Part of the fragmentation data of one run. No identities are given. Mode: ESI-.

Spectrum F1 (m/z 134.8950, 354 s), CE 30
#m/z (Th) | relative abundance
134.0477 | 9
134.8676 | 56
134.8951 | 999
134.9166 | 6
134.9222 | 7
134.9397 | 6

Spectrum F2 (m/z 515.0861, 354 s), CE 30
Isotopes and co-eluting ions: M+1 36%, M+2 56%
#m/z (Th) | relative abundance
347.0118 | 999
348.0122 | 90
461.0991 | 216

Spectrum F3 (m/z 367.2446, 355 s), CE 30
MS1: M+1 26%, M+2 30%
#m/z (Th) | relative abundance
50.7842 | 999
54.1754 | 945
74.3185 | 878
109.2706 | 952
117.3506 | 936
131.9362 | 900

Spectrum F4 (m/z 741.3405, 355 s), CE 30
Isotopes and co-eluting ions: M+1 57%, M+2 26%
#m/z (Th) | relative abundance
152.9967 | 44
279.2349 | 142
281.2499 | 112
325.3127 | 69
339.2007 | 999
340.2055 | 52

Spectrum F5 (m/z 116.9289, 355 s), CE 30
#m/z (Th) | relative abundance
73.0299 | 5
99.9261 | 21
116.9290 | 999

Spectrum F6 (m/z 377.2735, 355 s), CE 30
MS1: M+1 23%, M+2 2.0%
#m/z (Th) | relative abundance
116.9286 | 999
127.9265 | 947
221.9426 | 809
288.7318 | 851

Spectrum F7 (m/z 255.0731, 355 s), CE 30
#m/z (Th) | relative abundance
64.0541 | 899
81.0369 | 999
131.0546 | 850
165.1231 | 926

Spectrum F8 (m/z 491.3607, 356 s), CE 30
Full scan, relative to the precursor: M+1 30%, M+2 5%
#m/z (Th) | relative abundance
191.1041 | 61
201.1247 | 65
233.7370 | 56
433.2648 | 999
434.2690 | 141

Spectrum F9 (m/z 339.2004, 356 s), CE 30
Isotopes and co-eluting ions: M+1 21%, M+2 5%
#m/z (Th) | relative abundance
51.0126 | 155
106.0665 | 155
106.9219 | 154
116.9294 | 161
283.2661 | 999

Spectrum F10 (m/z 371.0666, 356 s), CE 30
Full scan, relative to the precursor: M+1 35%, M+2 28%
#m/z (Th) | relative abundance
50.9838 | 65
89.0433 | 188
149.0104 | 458
180.2153 | 64
223.0292 | 999
339.0042 | 64

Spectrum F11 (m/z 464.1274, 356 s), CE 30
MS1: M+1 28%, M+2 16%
#m/z (Th) | relative abundance
61.9886 | 999

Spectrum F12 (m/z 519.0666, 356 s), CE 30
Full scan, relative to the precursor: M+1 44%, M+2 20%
#m/z (Th) | relative abundance
116.9294 | 464
347.0107 | 475
348.0138 | 497
349.0119 | 999
463.1005 | 382

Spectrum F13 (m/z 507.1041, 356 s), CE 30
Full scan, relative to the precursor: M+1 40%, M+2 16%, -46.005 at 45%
#m/z (Th) | relative abundance
329.0017 | 43
461.0988 | 999
462.1015 | 150

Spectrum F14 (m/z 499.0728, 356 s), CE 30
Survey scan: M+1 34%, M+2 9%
#m/z (Th) | relative abundance
73.0142 | 594
100.0043 | 478
106.0364 | 530
130.1107 | 506
337.8440 | 499
437.7954 | 607
461.1014 | 999
462.1035 | 814
463.1002 | 769

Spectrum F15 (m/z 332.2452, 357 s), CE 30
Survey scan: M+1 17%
#m/z (Th) | relative abundance
58.0269 | 919
96.9009 | 999

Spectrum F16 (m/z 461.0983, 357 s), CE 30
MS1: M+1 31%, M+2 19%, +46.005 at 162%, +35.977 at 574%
#m/z (Th) | relative abundance
329.0006 | 310
347.0135 | 182
443.0876 | 138
461.0988 | 999

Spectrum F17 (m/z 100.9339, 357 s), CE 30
#m/z (Th) | relative abundance
73.0298 | 17
100.9339 | 999

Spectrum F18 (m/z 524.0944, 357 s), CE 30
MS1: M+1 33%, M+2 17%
#m/z (Th) | relative abundance
61.9886 | 999
62.2700 | 51
391.2343 | 497
392.2372 | 150

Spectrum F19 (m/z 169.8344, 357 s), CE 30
#m/z (Th) | relative abundance
125.0252 | 273
132.8688 | 349
134.8658 | 999
169.8354 | 327

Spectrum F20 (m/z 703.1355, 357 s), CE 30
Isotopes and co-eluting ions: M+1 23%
#m/z (Th) | relative abundance
377.0417 | 289
457.0642 | 688
477.0739 | 999
497.0805 | 774

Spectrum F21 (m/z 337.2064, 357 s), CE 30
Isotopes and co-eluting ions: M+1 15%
#m/z (Th) | relative abundance
96.9604 | 38
337.2064 | 999

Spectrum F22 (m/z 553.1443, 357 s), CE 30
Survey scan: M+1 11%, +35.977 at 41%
#m/z (Th) | relative abundance
63.6226 | 167
76.6945 | 161
94.7134 | 155
99.4461 | 155
116.9291 | 999
194.9049 | 231
201.5581 | 168
266.3594 | 152
363.5328 | 184
431.1918 | 184

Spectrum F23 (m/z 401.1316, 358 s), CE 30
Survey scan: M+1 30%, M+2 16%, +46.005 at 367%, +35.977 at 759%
#m/z (Th) | relative abundance
251.0239 | 49
269.0345 | 999
270.0353 | 76

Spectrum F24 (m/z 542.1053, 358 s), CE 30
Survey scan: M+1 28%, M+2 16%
#m/z (Th) | relative abundance
61.9886 | 999
69.8863 | 67
299.8701 | 80
326.9428 | 87
355.6788 | 80

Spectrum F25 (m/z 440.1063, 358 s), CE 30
#m/z (Th) | relative abundance
58.0878 | 855
60.9386 | 962
112.0036 | 958
218.8858 | 999
315.7607 | 908
369.8520 | 886
381.4606 | 919
432.3012 | 905

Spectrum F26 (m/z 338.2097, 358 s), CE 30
#m/z (Th) | relative abundance
96.9602 | 109
98.1176 | 17
137.1060 | 16
305.7018 | 16
338.2099 | 999

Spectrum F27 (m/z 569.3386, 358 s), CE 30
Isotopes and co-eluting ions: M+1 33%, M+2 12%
#m/z (Th) | relative abundance
61.9888 | 63
391.2353 | 999
392.2370 | 119
523.3279 | 51

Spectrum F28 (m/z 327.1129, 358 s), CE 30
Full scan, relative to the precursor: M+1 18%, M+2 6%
#m/z (Th) | relative abundance
153.6343 | 999

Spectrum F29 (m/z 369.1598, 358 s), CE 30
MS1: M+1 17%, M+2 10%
#m/z (Th) | relative abundance
126.1321 | 77
138.9520 | 83
168.9896 | 446
190.9740 | 89
206.8214 | 76
323.3336 | 999

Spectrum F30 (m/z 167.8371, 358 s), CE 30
#m/z (Th) | relative abundance
75.1086 | 64
108.0172 | 70
132.8684 | 999
149.0120 | 71
167.8365 | 367

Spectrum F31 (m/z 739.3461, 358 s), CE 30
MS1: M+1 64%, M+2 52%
#m/z (Th) | relative abundance
279.2338 | 120
337.2067 | 999
338.2098 | 131
474.5495 | 56

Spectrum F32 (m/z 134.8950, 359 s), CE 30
#m/z (Th) | relative abundance
134.0478 | 9
134.8676 | 59
134.8952 | 999
134.9166 | 7
134.9222 | 7
134.9397 | 7

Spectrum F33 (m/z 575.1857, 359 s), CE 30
#m/z (Th) | relative abundance
129.0566 | 79
173.0462 | 393
274.8812 | 999
275.8813 | 95
312.2154 | 63
388.9689 | 500
389.9731 | 115
406.9797 | 226
511.6828 | 73

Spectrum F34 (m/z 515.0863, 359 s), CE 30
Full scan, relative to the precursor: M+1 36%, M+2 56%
#m/z (Th) | relative abundance
347.0120 | 999
348.0124 | 104
461.0995 | 219
469.2134 | 45

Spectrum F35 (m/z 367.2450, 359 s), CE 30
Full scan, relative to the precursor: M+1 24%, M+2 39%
#m/z (Th) | relative abundance
65.9574 | 999
69.9585 | 719
200.1064 | 751
326.3808 | 708

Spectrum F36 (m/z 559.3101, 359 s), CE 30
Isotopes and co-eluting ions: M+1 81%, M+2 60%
#m/z (Th) | relative abundance
87.4652 | 771
94.1187 | 743
110.3436 | 806
117.2029 | 746
131.2263 | 840
183.6725 | 861
391.2402 | 999
460.8212 | 943

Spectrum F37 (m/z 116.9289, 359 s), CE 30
#m/z (Th) | relative abundance
99.9262 | 20
116.9290 | 999

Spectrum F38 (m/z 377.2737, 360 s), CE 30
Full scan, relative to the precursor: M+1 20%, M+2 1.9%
#m/z (Th) | relative abundance
93.0965 | 999
104.6656 | 864
205.3541 | 846
365.9832 | 963

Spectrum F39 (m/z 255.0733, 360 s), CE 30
#m/z (Th) | relative abundance
53.5956 | 999
56.6275 | 866
133.0350 | 864

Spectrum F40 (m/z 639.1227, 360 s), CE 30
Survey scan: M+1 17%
#m/z (Th) | relative abundance
112.0654 | 415
250.0383 | 396
413.0629 | 504
433.0700 | 559
469.2158 | 999
470.2217 | 610
506.3236 | 573
583.3063 | 483

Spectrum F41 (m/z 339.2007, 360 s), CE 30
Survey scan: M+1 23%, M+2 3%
#m/z (Th) | relative abundance
96.9604 | 10
339.2009 | 999

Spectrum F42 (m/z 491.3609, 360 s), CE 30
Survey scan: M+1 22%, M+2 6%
#m/z (Th) | relative abundance
433.2639 | 999
433.3375 | 61
434.2658 | 92

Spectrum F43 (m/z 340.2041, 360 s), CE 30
#m/z (Th) | relative abundance
105.1442 | 84
194.0965 | 92
248.8717 | 93
285.9069 | 110
340.2045 | 999

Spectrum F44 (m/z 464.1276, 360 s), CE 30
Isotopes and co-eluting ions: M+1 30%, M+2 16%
#m/z (Th) | relative abundance
61.9886 | 999

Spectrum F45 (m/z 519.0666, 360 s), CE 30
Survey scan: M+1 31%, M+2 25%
#m/z (Th) | relative abundance
71.8879 | 264
116.8458 | 278
127.1635 | 278
241.2512 | 278
347.0114 | 504
348.0135 | 748
349.0121 | 999
350.0138 | 364
463.0965 | 299

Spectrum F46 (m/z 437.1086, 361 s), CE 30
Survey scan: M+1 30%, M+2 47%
#m/z (Th) | relative abundance
152.9967 | 44
269.0347 | 999
269.0715 | 50
270.0365 | 85
401.1323 | 59

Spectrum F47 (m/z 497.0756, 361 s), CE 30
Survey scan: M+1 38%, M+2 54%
#m/z (Th) | relative abundance
68.0127 | 100
363.7715 | 98
373.9641 | 103
377.3252 | 92
461.0990 | 999
462.1030 | 150

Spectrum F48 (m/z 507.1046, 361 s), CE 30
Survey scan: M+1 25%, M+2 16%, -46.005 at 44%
#m/z (Th) | relative abundance
329.0014 | 41
461.0989 | 999
462.1019 | 134

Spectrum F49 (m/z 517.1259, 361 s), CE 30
#m/z (Th) | relative abundance
347.0123 | 999
348.0122 | 239
349.0103 | 403
350.0103 | 64
461.1011 | 169
462.1022 | 58
463.1006 | 130

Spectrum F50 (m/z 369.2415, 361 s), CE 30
#m/z (Th) | relative abundance
92.8863 | 460
296.7594 | 472
323.3335 | 999

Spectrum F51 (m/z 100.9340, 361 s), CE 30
#m/z (Th) | relative abundance
59.0140 | 5
73.0298 | 14
100.9340 | 999

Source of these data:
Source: Acinetobacter johnsonii
Acquired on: Thermo Orbitrap Exploris 120
Preparation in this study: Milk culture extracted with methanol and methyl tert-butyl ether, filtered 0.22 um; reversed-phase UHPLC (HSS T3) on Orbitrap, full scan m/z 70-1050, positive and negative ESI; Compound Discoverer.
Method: negative ion mode
Material: sterilized milk culture
Group: psychrophile
Strain: isolate F22
Treatment: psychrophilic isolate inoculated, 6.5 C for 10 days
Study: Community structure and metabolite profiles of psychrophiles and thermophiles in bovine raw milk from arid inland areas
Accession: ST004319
